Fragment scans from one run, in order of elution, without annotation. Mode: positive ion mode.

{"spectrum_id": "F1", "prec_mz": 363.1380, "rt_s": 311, "m_z": [85.0690, 149.0216, 149.0321, 174.9636, 204.9650, 206.9933, 245.9998, 278.0395, 279.0215, 279.0358, 279.2312, 280.9934, 283.0836, 283.2645, 291.2039, 301.1714, 323.0200, 324.0419, 324.1768, 325.1746, 341.2538, 345.1568, 346.2458, 347.1646, 347.1813, 348.1898, 349.1478, 360.1461], "rel_int": [3096, 10000, 2356, 2520, 3838, 3679, 6753, 2639, 2201, 7305, 2207, 1896, 1919, 3547, 2808, 7666, 6123, 2332, 4275, 2039, 2423, 3154, 2086, 1761, 3469, 2375, 2734, 1871]}

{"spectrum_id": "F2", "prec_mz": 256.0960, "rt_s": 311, "m_z": [121.0258, 130.0744, 131.9641, 149.0240, 150.0243, 152.0247, 159.1196, 160.9150, 165.0135, 169.1030, 173.9815, 174.9987, 177.1270, 184.0018, 187.0823, 187.1166, 188.9106, 189.1324, 193.0018, 193.0126, 200.1128, 217.1440, 221.0392, 221.0767, 235.0163, 236.9951, 238.1019, 239.1811], "rel_int": [690, 580, 866, 10000, 1120, 695, 1014, 638, 762, 1099, 828, 569, 627, 718, 912, 638, 787, 627, 1444, 1144, 638, 934, 3157, 821, 661, 2385, 695, 1254]}

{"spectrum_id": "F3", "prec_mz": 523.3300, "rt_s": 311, "m_z": [135.1191, 155.0851, 155.2036, 159.0166, 199.0320, 206.1094, 228.0217, 279.0277, 305.1762, 310.0899, 317.1983, 335.2233, 336.2212, 351.1764, 375.2518, 444.0303, 451.2379, 481.1738, 481.2420, 487.2976, 489.2700, 490.1374, 504.2729, 505.2336, 505.3035, 505.3391, 507.2928, 508.3215], "rel_int": [3031, 3883, 4575, 2980, 3245, 5774, 4417, 3086, 3831, 3937, 4605, 10000, 5367, 5540, 5000, 3777, 5216, 3086, 3083, 8245, 4493, 4523, 4523, 4627, 5495, 3285, 5267, 2927]}

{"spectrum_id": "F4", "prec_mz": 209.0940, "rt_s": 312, "m_z": [81.0646, 96.9603, 99.9548, 102.9944, 115.9671, 121.0084, 123.1225, 124.9718, 128.9533, 137.0640, 148.0737, 154.0726, 168.0543, 171.0130, 171.1167, 172.0841, 181.1048, 184.1192, 185.1404, 189.1011, 193.0984, 193.1272, 194.1139, 195.1181, 196.1235, 197.1186, 198.1118, 209.0948], "rel_int": [3710, 10000, 2865, 9273, 2950, 3372, 4131, 3842, 6322, 5563, 2950, 4974, 3961, 2950, 5058, 7165, 3617, 3701, 4553, 6490, 3305, 2947, 5912, 4215, 5982, 5982, 4382, 4157]}

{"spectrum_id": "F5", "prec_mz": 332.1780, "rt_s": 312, "m_z": [105.0727, 149.0235, 178.1316, 188.9934, 205.2095, 216.9983, 234.1437, 249.9783, 251.1172, 252.0453, 253.0528, 263.1167, 274.2076, 274.9926, 284.2930, 288.1917, 290.0866, 291.0734, 291.1206, 292.0664, 292.1155, 314.2180, 314.3134, 315.1830, 315.2035, 315.2376, 317.1698, 332.1824], "rel_int": [1785, 2559, 2282, 1575, 1785, 3122, 2257, 1653, 1653, 1680, 3045, 3201, 1548, 1705, 10000, 2807, 1627, 5589, 2188, 4667, 2886, 1622, 3651, 1608, 4977, 1837, 2257, 2756]}

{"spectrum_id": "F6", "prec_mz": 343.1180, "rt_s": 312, "m_z": [81.0720, 117.0689, 133.9820, 153.0968, 160.0058, 172.8570, 186.2166, 190.8677, 206.9739, 220.1270, 233.1976, 243.8497, 263.1237, 263.1353, 264.1371, 273.1596, 282.0759, 297.2397, 298.1855, 301.0759, 301.1724, 303.0865, 303.1877, 304.0702, 324.2018, 326.1779, 327.2333, 343.1178], "rel_int": [2290, 2333, 2764, 2549, 2333, 3140, 2279, 3337, 7837, 2189, 2333, 2333, 2281, 2288, 2297, 4558, 2871, 2261, 5620, 10000, 4480, 2440, 3052, 2976, 2440, 2368, 4451, 3044]}

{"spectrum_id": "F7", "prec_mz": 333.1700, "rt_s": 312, "m_z": [93.0689, 147.1116, 149.0249, 213.1330, 220.1272, 234.9197, 251.0795, 252.0623, 253.0536, 254.0512, 255.0009, 262.1601, 284.2739, 284.2965, 285.2899, 285.3046, 289.1273, 291.0735, 293.0775, 294.0588, 295.0462, 295.0650, 301.1724, 314.2089, 316.2274, 317.1751, 317.2120, 319.1813], "rel_int": [964, 937, 945, 1020, 1286, 1323, 1715, 1684, 2177, 1357, 1762, 1454, 1049, 10000, 2179, 1346, 1230, 3229, 1457, 1053, 1034, 977, 3778, 1468, 1049, 1133, 1715, 2377]}

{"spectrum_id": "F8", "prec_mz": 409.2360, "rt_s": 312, "m_z": [149.0253, 170.9943, 185.0095, 187.0057, 199.0279, 201.0241, 213.0364, 239.0551, 241.0690, 279.1025, 280.1090, 281.1109, 311.7255, 325.2001, 347.1351, 349.1505, 351.1793, 367.1574, 367.2076, 368.1617, 368.2076, 369.1564, 369.1885, 370.1622, 370.1865, 371.1469, 371.1711, 372.1533], "rel_int": [1085, 3055, 2851, 1260, 1183, 991, 1998, 1081, 2033, 4381, 1032, 1584, 1085, 959, 1099, 1229, 1255, 6427, 2659, 2118, 1163, 10000, 1030, 2223, 1184, 2468, 1564, 1433]}

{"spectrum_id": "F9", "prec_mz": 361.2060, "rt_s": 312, "m_z": [123.1187, 131.0857, 149.0241, 177.0027, 202.0019, 202.0132, 203.0967, 273.1278, 279.0290, 279.1050, 279.2365, 291.1300, 291.1463, 301.1716, 302.1960, 312.2588, 319.0605, 319.1846, 323.0233, 329.1541, 341.1610, 342.2188, 343.2304, 345.1574, 345.1729, 346.1385, 347.1627, 347.1896], "rel_int": [2201, 2036, 5527, 1473, 2083, 1663, 1892, 4972, 3182, 1449, 3193, 2495, 2502, 10000, 1426, 2262, 2000, 3762, 1939, 2502, 1563, 1618, 2114, 3389, 1564, 1527, 5075, 4038]}

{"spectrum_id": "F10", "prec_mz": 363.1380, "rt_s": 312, "m_z": [149.0246, 177.0547, 211.1509, 245.9942, 255.0559, 273.1329, 279.0329, 289.1263, 291.1509, 301.1660, 301.1812, 302.1811, 305.1025, 305.1347, 311.1483, 319.1811, 321.1286, 323.0169, 323.1357, 325.1486, 325.1774, 329.1600, 329.2052, 337.1897, 345.1557, 347.1755, 348.1776, 349.1422], "rel_int": [3264, 984, 2223, 1578, 1384, 2172, 1219, 1082, 1154, 4971, 2942, 1492, 1968, 1012, 1306, 1841, 1031, 2164, 1130, 2053, 1412, 1779, 1078, 1323, 2214, 10000, 2556, 2903]}

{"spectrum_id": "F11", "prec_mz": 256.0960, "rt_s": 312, "m_z": [119.0861, 129.0714, 131.0828, 133.0009, 143.0835, 147.0866, 149.0187, 157.1014, 159.1158, 170.0226, 174.0054, 183.1171, 193.0131, 197.0724, 214.0463, 214.9899, 215.0455, 216.0307, 217.0909, 218.0467, 230.1192, 231.1261, 238.1380, 239.1653, 240.1211, 241.1227, 241.1748, 241.1905], "rel_int": [3031, 8042, 4939, 5630, 3589, 4515, 9509, 6810, 4364, 3589, 3218, 5505, 4702, 3843, 4453, 5566, 4124, 4088, 3712, 3589, 5878, 4205, 3525, 4927, 4350, 3650, 7574, 10000]}

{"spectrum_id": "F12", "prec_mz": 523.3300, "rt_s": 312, "m_z": [69.0745, 155.1020, 184.0718, 184.0800, 229.0576, 290.2125, 304.2273, 317.1987, 335.2191, 349.1497, 377.1422, 385.2054, 386.2047, 403.0721, 404.1970, 411.1899, 431.2838, 435.2433, 453.4105, 469.3015, 473.2183, 481.2878, 485.2376, 489.2479, 489.2828, 505.2891, 505.3168, 523.3246], "rel_int": [249, 242, 241, 727, 433, 256, 215, 239, 3191, 301, 201, 201, 225, 353, 239, 191, 249, 402, 215, 351, 263, 221, 201, 303, 286, 229, 305, 10000]}

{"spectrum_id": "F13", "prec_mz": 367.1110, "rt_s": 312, "m_z": [116.1081, 149.0228, 150.0285, 170.9958, 172.9934, 185.0103, 211.1190, 239.0375, 245.0716, 257.0483, 279.1051, 281.0663, 283.0647, 287.0749, 302.1746, 325.1475, 325.1768, 327.0720, 327.1855, 329.1674, 347.1761, 348.1504, 349.1290, 349.1478, 349.1803, 351.1717, 351.1903, 351.2343], "rel_int": [1027, 10000, 2156, 956, 884, 2969, 1352, 1722, 875, 3326, 1780, 2156, 1403, 1159, 1047, 904, 3172, 1799, 976, 1188, 885, 1068, 1546, 4396, 1295, 1819, 925, 946]}

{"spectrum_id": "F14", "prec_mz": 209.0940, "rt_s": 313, "m_z": [89.9101, 96.9616, 117.9621, 120.0892, 123.0813, 126.9412, 126.9565, 127.0112, 146.9630, 164.1050, 166.1024, 167.9362, 167.9769, 170.0139, 170.0965, 170.9944, 180.0903, 183.1149, 193.0398, 193.1232, 195.1121, 197.1025, 197.1319, 209.0911], "rel_int": [3391, 8400, 4260, 2694, 8824, 2770, 4225, 4434, 2781, 3131, 4000, 4173, 4173, 3739, 4955, 8605, 3217, 2781, 4086, 4521, 2959, 4260, 3913, 10000]}

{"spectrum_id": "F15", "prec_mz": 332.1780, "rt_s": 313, "m_z": [135.0822, 167.0277, 185.1303, 186.0017, 214.1727, 220.1332, 252.0395, 252.0858, 252.8355, 253.0495, 253.1010, 254.0782, 267.1758, 270.0620, 270.2828, 273.2220, 275.1952, 280.7165, 284.2959, 285.3051, 289.0745, 291.1122, 295.1039, 295.1433, 295.1839, 313.1773, 314.3099, 317.2062], "rel_int": [1005, 941, 1265, 1119, 1070, 1395, 1184, 1022, 1247, 1062, 1038, 957, 876, 924, 1119, 1086, 2367, 1167, 10000, 1208, 876, 1083, 1103, 1967, 900, 2043, 1411, 1201]}

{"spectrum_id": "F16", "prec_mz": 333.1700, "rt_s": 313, "m_z": [109.0682, 123.0853, 142.0755, 158.9924, 193.0459, 219.1434, 223.1311, 253.0552, 253.1002, 259.1024, 266.0502, 267.9885, 284.2979, 286.0554, 286.1236, 291.1142, 292.1019, 293.0544, 293.1341, 294.1307, 295.1129, 301.1823, 315.1943, 317.1681, 318.2405, 319.1319, 319.1977, 325.7663], "rel_int": [3170, 3126, 5503, 2995, 3039, 4975, 4007, 10000, 3343, 3963, 3479, 5195, 8415, 4666, 3568, 5695, 2925, 3546, 3345, 3751, 5945, 3145, 3918, 3529, 4138, 2914, 2878, 3215]}

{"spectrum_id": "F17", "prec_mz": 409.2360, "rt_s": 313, "m_z": [107.0853, 123.1249, 170.9947, 179.1109, 185.0092, 211.0451, 241.0718, 267.2117, 279.1048, 281.1070, 312.2531, 312.7556, 327.2054, 349.1388, 349.1953, 350.1591, 353.1444, 367.1551, 367.2028, 367.2998, 368.1566, 368.2353, 369.1601, 369.2012, 370.1637, 371.1440, 394.2461, 395.3117], "rel_int": [1161, 1491, 1641, 990, 1804, 1118, 1450, 2050, 1260, 1839, 1556, 1397, 1899, 1059, 2564, 1068, 1125, 2528, 2890, 1829, 2472, 2515, 10000, 1008, 1844, 2921, 1515, 1432]}

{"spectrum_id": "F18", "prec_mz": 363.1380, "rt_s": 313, "m_z": [166.0788, 202.1091, 283.2625, 301.1727, 302.1909, 321.1556, 325.1772, 326.1805, 345.2013, 347.1794], "rel_int": [816, 523, 601, 1227, 531, 425, 10000, 607, 498, 906]}

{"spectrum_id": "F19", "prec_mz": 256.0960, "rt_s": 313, "m_z": [91.0466, 133.0015, 135.1181, 143.0860, 144.0861, 151.0732, 158.0599, 159.0856, 159.1198, 162.1306, 166.9769, 169.1057, 171.1120, 173.0990, 173.1345, 177.1241, 187.1115, 197.0567, 199.1512, 214.0370, 215.1103, 215.1416, 216.0090, 227.1794, 230.0844, 231.1376, 241.1227], "rel_int": [8361, 5630, 5984, 4674, 4350, 6550, 4100, 5984, 7461, 4264, 4838, 4426, 5245, 4069, 4828, 4100, 5164, 5822, 5898, 4100, 5903, 4509, 4755, 5655, 4100, 10000, 5245]}

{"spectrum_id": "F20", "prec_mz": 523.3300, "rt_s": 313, "m_z": [184.0748, 211.0917, 215.1014, 261.2997, 309.2718, 317.2055, 335.2212, 336.2263, 388.9758, 392.2704, 398.3127, 439.1596, 441.2947, 449.0552, 454.1805, 463.2853, 481.2419, 485.3242, 489.2903, 497.3315, 501.1850, 505.1740, 505.2487, 505.2704, 505.3145, 506.3031, 507.2834, 509.2986], "rel_int": [2074, 2354, 959, 950, 1298, 2132, 10000, 981, 1314, 1346, 1742, 966, 1155, 855, 902, 1234, 918, 1427, 1045, 855, 1266, 1060, 890, 859, 994, 1045, 1037, 848]}

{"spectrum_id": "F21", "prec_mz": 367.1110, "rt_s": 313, "m_z": [149.0256, 156.9815, 157.0969, 191.1516, 253.0597, 260.1940, 281.0725, 283.2125, 309.1721, 325.1767, 326.1677, 326.1824, 326.3306, 327.0791, 327.1822, 329.1703, 340.3194, 349.1559], "rel_int": [729, 405, 768, 470, 533, 533, 487, 499, 581, 10000, 1198, 2561, 451, 1221, 460, 944, 560, 806]}

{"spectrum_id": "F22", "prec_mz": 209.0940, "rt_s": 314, "m_z": [84.9595, 96.9629, 98.9699, 104.9627, 108.9608, 111.9835, 126.9451, 126.9605, 130.9319, 139.0727, 141.0732, 155.0827, 166.9614, 167.0808, 167.9318, 167.9760, 169.0980, 169.9809, 171.0025, 171.0320, 171.1252, 173.1316, 180.0862, 181.1051, 182.1084, 193.0961, 193.1263, 194.1087], "rel_int": [5000, 10000, 3662, 2151, 2342, 2215, 4584, 2158, 3290, 2721, 4431, 5861, 4810, 4625, 9684, 4557, 8672, 2911, 5058, 2423, 2962, 2848, 2342, 3796, 3001, 5443, 5253, 2595]}

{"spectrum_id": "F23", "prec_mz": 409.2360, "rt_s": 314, "m_z": [170.9999, 184.1357, 193.0476, 199.0239, 202.1059, 239.0434, 255.0683, 280.1454, 283.2633, 312.2563, 325.7568, 327.1922, 337.1641, 340.3230, 341.3162, 341.9721, 349.1272, 349.2022, 367.1370, 367.1682, 367.2013, 368.1766, 368.2006, 369.1598, 369.2159, 371.1355, 371.1576, 402.2108], "rel_int": [1509, 663, 677, 633, 1743, 684, 826, 642, 2184, 2966, 720, 633, 976, 1976, 677, 628, 1249, 701, 1485, 1461, 2012, 918, 1171, 10000, 986, 863, 3333, 783]}

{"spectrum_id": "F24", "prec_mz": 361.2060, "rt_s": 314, "m_z": [83.0529, 102.0899, 185.1265, 267.9011, 279.9630, 280.0144, 281.0905, 283.2662, 301.1905, 302.2010, 303.1972, 310.1483, 319.1866, 320.9992, 321.0552, 321.1566, 322.1385, 323.1833, 340.3210, 341.3223, 343.1327, 347.1797], "rel_int": [1086, 2435, 1199, 1075, 1022, 803, 890, 5229, 1310, 3015, 1055, 818, 1003, 828, 799, 810, 2546, 801, 10000, 1121, 853, 1230]}

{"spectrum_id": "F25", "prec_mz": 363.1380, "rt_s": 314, "m_z": [95.0858, 102.0908, 123.1147, 181.0173, 202.1156, 212.0098, 225.0966, 260.8727, 277.1553, 280.0707, 281.0976, 283.2630, 284.2676, 284.3438, 301.1708, 302.1935, 320.1616, 323.1419, 325.1779, 326.1756, 330.2394, 340.3219, 341.3180, 347.1782, 348.3459], "rel_int": [917, 1848, 480, 859, 684, 480, 473, 742, 473, 458, 967, 4524, 822, 597, 590, 1615, 626, 1196, 10000, 2191, 575, 4282, 453, 983, 480]}

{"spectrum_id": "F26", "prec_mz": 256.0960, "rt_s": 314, "m_z": [105.0712, 113.0616, 131.0863, 133.0010, 141.0635, 158.0623, 159.1195, 160.9128, 169.1007, 173.1315, 176.0017, 176.1154, 186.0971, 187.1141, 193.0520, 194.1659, 197.0540, 199.1460, 201.1214, 217.1270, 217.9253, 218.0802, 218.1157, 219.1006, 225.1208, 239.0880, 240.1383], "rel_int": [3723, 2497, 2369, 10000, 2138, 2179, 3070, 2125, 4039, 4569, 3029, 2232, 2179, 4463, 2125, 2285, 2285, 4238, 2976, 2815, 4888, 2391, 2179, 3082, 3880, 2338, 2179]}

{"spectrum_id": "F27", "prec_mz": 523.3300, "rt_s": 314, "m_z": [97.1050, 133.1010, 184.0768, 185.0910, 198.0853, 213.1693, 313.1904, 327.9676, 333.1010, 335.2194, 351.1991, 353.9389, 355.0317, 357.2031, 364.1218, 377.2106, 436.1854, 437.1798, 445.1872, 464.2783, 465.2136, 481.2759, 482.2056, 483.1749, 483.2825, 485.3220, 504.2831, 506.2561], "rel_int": [2328, 1825, 2883, 1375, 2618, 1296, 1851, 1495, 2380, 10000, 1587, 6320, 1349, 1429, 1455, 1270, 1480, 1375, 1370, 1508, 1614, 1847, 1575, 1560, 1270, 1272, 1587, 1296]}

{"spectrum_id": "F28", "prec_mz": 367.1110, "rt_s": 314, "m_z": [81.0747, 149.0281, 167.0725, 187.0002, 214.1068, 222.1341, 229.1999, 244.7900, 277.2121, 279.0734, 283.1954, 287.1445, 304.2289, 312.1950, 325.1783, 326.1813, 327.0822, 327.1254, 327.1441, 327.1648, 327.9704, 328.0795, 329.1590, 329.1781, 340.3153, 350.3123, 351.1384, 351.1780], "rel_int": [1140, 1182, 1296, 1392, 1124, 1810, 1559, 1201, 1124, 1143, 2485, 1906, 1658, 1372, 10000, 4316, 1765, 1671, 1853, 4973, 1467, 1236, 3962, 2644, 1521, 1277, 1212, 1201]}

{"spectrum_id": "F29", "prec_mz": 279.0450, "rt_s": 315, "m_z": [201.0475, 202.0474], "rel_int": [10000, 853]}

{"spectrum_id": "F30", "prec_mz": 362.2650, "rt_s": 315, "m_z": [84.0820, 102.0925, 123.1171, 184.1292, 202.1045, 212.0957, 233.1170, 241.1449, 283.2635, 284.2675, 302.1973, 303.1957, 317.1632, 320.0842, 322.1118, 323.1443, 324.1449, 324.2071, 340.3204, 341.2910, 341.3275, 343.3249, 346.2030, 347.1832, 362.2635], "rel_int": [922, 2890, 2025, 635, 622, 726, 532, 550, 5041, 1634, 5780, 1557, 740, 852, 600, 1077, 938, 851, 10000, 573, 3169, 545, 545, 514, 1619]}

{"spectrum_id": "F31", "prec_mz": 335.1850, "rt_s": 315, "m_z": [82.0620, 95.0821, 147.1142, 172.8565, 173.0852, 185.0345, 194.1127, 195.1133, 197.1038, 209.1393, 221.8111, 225.0106, 239.1371, 252.0490, 253.0402, 253.0513, 254.0885, 270.1918, 288.1948, 293.0755, 295.0712, 295.0981, 295.1480, 297.0802, 298.1491, 307.1342, 317.1975, 333.2177], "rel_int": [10000, 3209, 5029, 4278, 4282, 4332, 5509, 3424, 3316, 4686, 4065, 4599, 4173, 3852, 3946, 5744, 3143, 3852, 3531, 4292, 3819, 4054, 8426, 6375, 3637, 3316, 3751, 3424]}

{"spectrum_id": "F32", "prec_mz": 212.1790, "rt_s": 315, "m_z": [92.9029, 128.0641, 129.0733, 129.9741, 130.9909, 131.0862, 131.9269, 133.9296, 133.9821, 143.0766, 149.0691, 153.1462, 154.0707, 155.1001, 157.1004, 169.1005, 170.0161, 170.9915, 171.1190, 171.1282, 174.0302, 174.9856, 175.0143, 183.1080, 184.0977, 187.1055, 193.0967, 200.1548], "rel_int": [4821, 3642, 2719, 3333, 1948, 3692, 8308, 10000, 3129, 1684, 2308, 3077, 5025, 1590, 4667, 2547, 2659, 5484, 4272, 1766, 1641, 2204, 2769, 1486, 2513, 1641, 1565, 2308]}

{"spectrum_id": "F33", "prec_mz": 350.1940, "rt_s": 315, "m_z": [94.0246, 111.0460, 133.1026, 145.1070, 175.9985, 187.1384, 192.1013, 199.0716, 201.1263, 206.1122, 209.0496, 225.0677, 233.0067, 235.1155, 247.1297, 255.1401, 267.0701, 309.1300, 309.1840, 310.0974, 311.1441, 332.2265, 333.2092, 334.1849, 335.1295, 335.1848, 335.2230, 350.1912], "rel_int": [2345, 2622, 2869, 2471, 2900, 3640, 3399, 2284, 2840, 5293, 2345, 3118, 3178, 3671, 2562, 3827, 4962, 2250, 3204, 2376, 3554, 10000, 3487, 4075, 3149, 6139, 3392, 6549]}

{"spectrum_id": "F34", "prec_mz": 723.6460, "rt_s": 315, "m_z": [102.0884, 102.0953, 184.0731, 214.0567, 229.0334, 236.9836, 247.2388, 262.2551, 263.2553, 271.1683, 300.2827, 302.1932, 332.0946, 333.1411, 340.3197, 341.3323, 342.2958, 366.3295, 388.1609, 396.1002, 481.8870, 490.2175, 519.3478, 540.4276, 544.5008, 545.5157, 546.5139, 557.3707], "rel_int": [602, 1237, 1223, 675, 695, 861, 724, 9027, 2436, 617, 568, 802, 685, 963, 10000, 1579, 577, 675, 949, 646, 577, 659, 577, 998, 4324, 1135, 978, 587]}

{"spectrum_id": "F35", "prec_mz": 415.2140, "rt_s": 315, "m_z": [97.1047, 107.0871, 119.0885, 145.1005, 159.1154, 171.0997, 181.0588, 207.0968, 215.1508, 223.1477, 227.1263, 228.1385, 228.2111, 257.1382, 266.1697, 293.0939, 333.1741, 334.1722, 358.1216, 371.2150, 373.1693, 373.2086, 374.1743, 375.2042, 377.1507, 381.2699, 396.2851, 397.2282], "rel_int": [9149, 4481, 7415, 9511, 6000, 6282, 9303, 4407, 8883, 4335, 5372, 5176, 4614, 8043, 4335, 10000, 9016, 5048, 4476, 6713, 8234, 9766, 5106, 7266, 9229, 5048, 5386, 7064]}

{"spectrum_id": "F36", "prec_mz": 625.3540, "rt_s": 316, "m_z": [111.1188, 133.0879, 149.0999, 165.0260, 227.1293, 256.3084, 319.2263, 346.0934, 383.1596, 401.1654, 403.1721, 414.9597, 434.1095, 437.1897, 437.2165, 439.1948, 439.2182, 439.3117, 440.1959, 487.3188, 496.3564, 524.2753, 526.9573, 542.2892, 549.6965, 564.8018, 566.2649, 610.3254], "rel_int": [1803, 1870, 2098, 2328, 2442, 1967, 2887, 1836, 10000, 4033, 4295, 1803, 1803, 1730, 4731, 2834, 1626, 2165, 2684, 3542, 4264, 2197, 3280, 1672, 2427, 2066, 4033, 5017]}

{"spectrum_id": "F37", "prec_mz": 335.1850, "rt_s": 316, "m_z": [95.0838, 147.0832, 149.0276, 159.0796, 169.1033, 171.1183, 181.1048, 187.1542, 211.1513, 233.1528, 250.9831, 253.0515, 253.0728, 253.1973, 257.1917, 267.0059, 277.0509, 280.9581, 281.1898, 294.2342, 295.0046, 299.1969, 300.2079, 317.2101, 318.2173, 319.1379, 319.1789, 319.2065], "rel_int": [1690, 2354, 1175, 1089, 1800, 989, 934, 767, 967, 956, 1058, 1401, 885, 1156, 1778, 834, 789, 1111, 3300, 1078, 2189, 6096, 1634, 10000, 1246, 1078, 1167, 1127]}

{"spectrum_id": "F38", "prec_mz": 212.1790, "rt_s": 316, "m_z": [96.9583, 119.0866, 124.9932, 128.9500, 130.9377, 131.9307, 133.0994, 133.9292, 134.1097, 138.0994, 141.0727, 142.0394, 142.0736, 145.0990, 151.0409, 155.0912, 169.1074, 169.9848, 170.9935, 171.1114, 172.1248, 172.9871, 173.0936, 182.1071, 196.1164], "rel_int": [2713, 4076, 2410, 2513, 2615, 10000, 2103, 6840, 2820, 2462, 2719, 2103, 1921, 4758, 4462, 5077, 2310, 4462, 1949, 3281, 2462, 5694, 2513, 2103, 3302]}

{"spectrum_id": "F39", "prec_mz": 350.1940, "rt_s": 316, "m_z": [131.0784, 145.1036, 195.1093, 199.0347, 220.1291, 223.0987, 233.0595, 234.1097, 235.1075, 250.9772, 251.1173, 262.1470, 268.0673, 269.0707, 276.1562, 291.1004, 294.2007, 309.1568, 309.1755, 311.1559, 317.1013, 331.2104, 332.1696, 333.1585, 333.1814, 333.1994, 335.1755, 336.2029], "rel_int": [1988, 1635, 2511, 1820, 1839, 1967, 2057, 10000, 4224, 2567, 2226, 1842, 1607, 2106, 2433, 2260, 3095, 2328, 3662, 3934, 1674, 1699, 2061, 2625, 1550, 1663, 1649, 1583]}

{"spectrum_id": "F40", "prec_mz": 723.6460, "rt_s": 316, "m_z": [102.0928, 121.1030, 133.1042, 184.0766, 262.2529, 263.2548, 282.1796, 302.1918, 340.3177, 340.3315, 341.3212, 361.1086, 479.4449, 501.3082, 509.8909, 544.5010, 544.5307, 545.5040, 546.5231, 562.5233, 562.5507, 566.3904, 580.0096, 613.3594, 637.1860, 682.3050, 683.2943, 708.2674], "rel_int": [2233, 695, 814, 743, 10000, 1924, 920, 1078, 5865, 2670, 2158, 723, 1042, 901, 779, 4773, 941, 1398, 2455, 1051, 783, 938, 713, 1248, 1061, 713, 732, 1277]}

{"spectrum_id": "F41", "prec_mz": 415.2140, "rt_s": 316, "m_z": [97.1027, 119.0856, 195.1167, 199.1483, 221.1342, 225.1561, 240.1975, 242.1580, 264.1234, 289.0291, 313.1390, 333.1659, 333.2538, 335.1683, 336.1854, 358.2495, 358.9618, 359.1487, 369.2654, 371.1620, 372.2343, 373.1825, 375.0604, 377.1913, 379.2528, 381.2213, 397.2656, 399.2728], "rel_int": [3027, 3532, 4218, 3902, 5811, 3256, 3105, 2889, 3073, 3715, 3943, 6353, 3484, 5127, 3301, 3027, 3532, 3209, 3301, 3665, 4541, 10000, 6193, 3123, 4174, 4381, 3807, 7910]}

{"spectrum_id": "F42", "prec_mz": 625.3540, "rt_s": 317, "m_z": [107.0892, 125.0017, 153.0916, 155.0680, 159.1210, 187.0160, 196.1321, 227.1264, 307.3751, 308.3689, 333.1742, 344.2623, 369.1474, 412.3224, 437.2009, 439.1923, 446.1234, 458.1694, 468.0637, 475.2165, 502.9042, 504.3145, 526.1260, 540.6855, 571.2762, 581.3348, 585.3281, 589.3535], "rel_int": [3309, 2816, 4859, 6671, 3028, 4294, 3378, 6828, 3309, 5281, 6478, 3872, 3028, 2816, 3239, 8097, 2816, 3944, 3098, 2886, 3519, 5631, 3803, 2886, 10000, 3656, 4294, 3731]}

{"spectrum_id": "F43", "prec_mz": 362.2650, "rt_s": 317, "m_z": [84.0818, 102.0917, 123.1192, 159.1191, 233.9116, 234.1720, 236.0490, 241.1605, 272.2094, 280.9811, 283.2618, 284.2636, 284.2821, 300.2993, 302.1959, 303.1973, 305.2208, 321.1297, 328.1562, 340.3195, 341.3261, 343.1978, 343.2232, 344.0327, 345.1828, 348.2487, 362.2620], "rel_int": [854, 2856, 2379, 1036, 530, 653, 948, 523, 531, 540, 9565, 1965, 888, 558, 5708, 941, 1005, 659, 523, 10000, 3059, 518, 540, 984, 596, 604, 3164]}

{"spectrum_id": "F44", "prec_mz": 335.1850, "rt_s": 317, "m_z": [119.0859, 147.0816, 173.1348, 194.1078, 220.1384, 251.1018, 253.1005, 254.0813, 263.1749, 280.1244, 281.1923, 282.1439, 293.0768, 295.0340, 295.1140, 296.0385, 296.1394, 298.1301, 299.2011, 300.2071, 307.1667, 317.1590, 317.2107, 318.2107, 319.2229, 321.2211], "rel_int": [1613, 3096, 1429, 2048, 2024, 2748, 2125, 3765, 1334, 1929, 5886, 1429, 1645, 2298, 1764, 1907, 1500, 1406, 5431, 2072, 2502, 2086, 10000, 1974, 1313, 1548]}

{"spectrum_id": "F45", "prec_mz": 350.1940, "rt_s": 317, "m_z": [105.0750, 109.0649, 121.0677, 124.1277, 174.0799, 207.0609, 211.1475, 220.1284, 234.1086, 239.8689, 241.0943, 247.0253, 255.0613, 262.1330, 263.8854, 268.0732, 269.0692, 309.0991, 309.1449, 311.1526, 311.1735, 312.1700, 313.1780, 313.1942, 331.1740, 332.2155, 333.1670, 350.1978], "rel_int": [2408, 2830, 2680, 2653, 3938, 4785, 2375, 7558, 5240, 3059, 2525, 2668, 3253, 2571, 2798, 6150, 3283, 2634, 5293, 6302, 2908, 2791, 5049, 2738, 2781, 3596, 3222, 10000]}

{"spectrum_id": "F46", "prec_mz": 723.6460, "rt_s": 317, "m_z": [184.0712, 185.2178, 233.2328, 262.2520, 263.2565, 274.0152, 302.1842, 302.2044, 331.1597, 340.3202, 341.2830, 341.3199, 351.2024, 363.1259, 367.3299, 406.0153, 509.0601, 535.2253, 540.4167, 544.5099, 545.5064, 546.5162, 548.0661, 562.5293, 564.5342, 633.4355, 709.4190, 723.6442], "rel_int": [557, 594, 475, 10000, 2366, 500, 879, 1040, 450, 4863, 568, 949, 602, 577, 942, 874, 441, 500, 1052, 5819, 819, 1178, 543, 998, 484, 543, 475, 584]}

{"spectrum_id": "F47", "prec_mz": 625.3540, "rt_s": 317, "m_z": [89.0626, 131.0856, 137.0611, 143.1152, 150.0293, 171.1048, 213.1144, 214.0276, 319.2278, 344.2172, 344.2563, 354.1250, 368.1846, 376.1879, 382.1306, 423.0948, 443.1473, 444.1399, 488.0765, 523.2941, 560.2081, 560.2857, 562.2989, 585.3709, 585.4024, 586.2959, 610.2424, 625.3519], "rel_int": [4371, 7632, 7732, 5294, 3951, 4118, 5546, 10000, 6258, 7566, 4706, 7227, 5546, 4203, 4036, 9412, 4371, 3951, 3783, 3866, 5128, 5041, 4036, 4371, 4445, 8237, 4238, 7599]}

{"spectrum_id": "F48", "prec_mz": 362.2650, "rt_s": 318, "m_z": [102.0937, 123.1174, 180.9945, 194.0192, 234.1756, 239.0731, 281.1353, 283.0632, 283.2617, 302.1986, 303.2003, 310.1111, 312.2044, 317.1615, 321.1428, 321.1645, 322.1072, 340.3203, 341.3117, 341.3276, 342.3230, 343.2217, 362.2685], "rel_int": [2827, 762, 599, 599, 1190, 535, 506, 827, 5059, 4297, 563, 513, 584, 748, 602, 559, 492, 10000, 692, 848, 649, 663, 1047]}

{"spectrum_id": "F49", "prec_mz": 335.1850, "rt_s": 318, "m_z": [143.0840, 186.1342, 187.1415, 191.0653, 194.1190, 196.1368, 201.1292, 209.0071, 217.1491, 225.0270, 252.1235, 253.0560, 253.1046, 255.0348, 255.1119, 275.1561, 278.1913, 281.1950, 291.2361, 294.1284, 297.2088, 301.1283, 301.2133, 303.2067, 317.1311, 318.2518, 319.2101, 319.2300], "rel_int": [1536, 1770, 1848, 1510, 2237, 2135, 1484, 1484, 1379, 1610, 2897, 2847, 10000, 2540, 2740, 1588, 1484, 1484, 1848, 8438, 1471, 1770, 2197, 1726, 2135, 2957, 1656, 4123]}

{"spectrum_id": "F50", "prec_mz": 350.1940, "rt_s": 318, "m_z": [147.1177, 183.0329, 249.1895, 264.1578, 288.1421, 306.1194, 308.0755, 308.1557, 309.0998, 311.1645, 313.1775, 333.1750, 334.2314, 335.1677, 335.2340, 336.2034, 350.1984], "rel_int": [579, 470, 506, 770, 475, 401, 429, 491, 490, 717, 10000, 596, 651, 481, 408, 773, 1455]}

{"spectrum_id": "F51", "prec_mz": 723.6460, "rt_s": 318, "m_z": [102.0944, 151.1114, 184.0708, 184.0842, 219.1768, 219.2141, 233.2252, 262.2546, 263.2560, 288.2377, 302.1974, 303.1923, 324.3097, 340.3197, 341.3238, 353.1803, 375.1454, 392.2172, 439.2454, 440.0702, 532.5203, 544.5101, 545.5146, 546.5006, 546.5305, 562.5154, 572.2755, 681.3957], "rel_int": [1101, 1358, 2567, 2194, 772, 898, 703, 10000, 2891, 668, 1347, 1129, 772, 4107, 1087, 1117, 725, 1117, 1405, 668, 844, 5471, 1557, 1514, 1286, 1094, 944, 1440]}

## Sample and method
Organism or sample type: Lecanicillium psalliotae
Instrument: Xevo TQ MS
Study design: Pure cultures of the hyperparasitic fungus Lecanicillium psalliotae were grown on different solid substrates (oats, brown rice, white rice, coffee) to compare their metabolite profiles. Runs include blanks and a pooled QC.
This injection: medium: brown rice; strain: H35
Data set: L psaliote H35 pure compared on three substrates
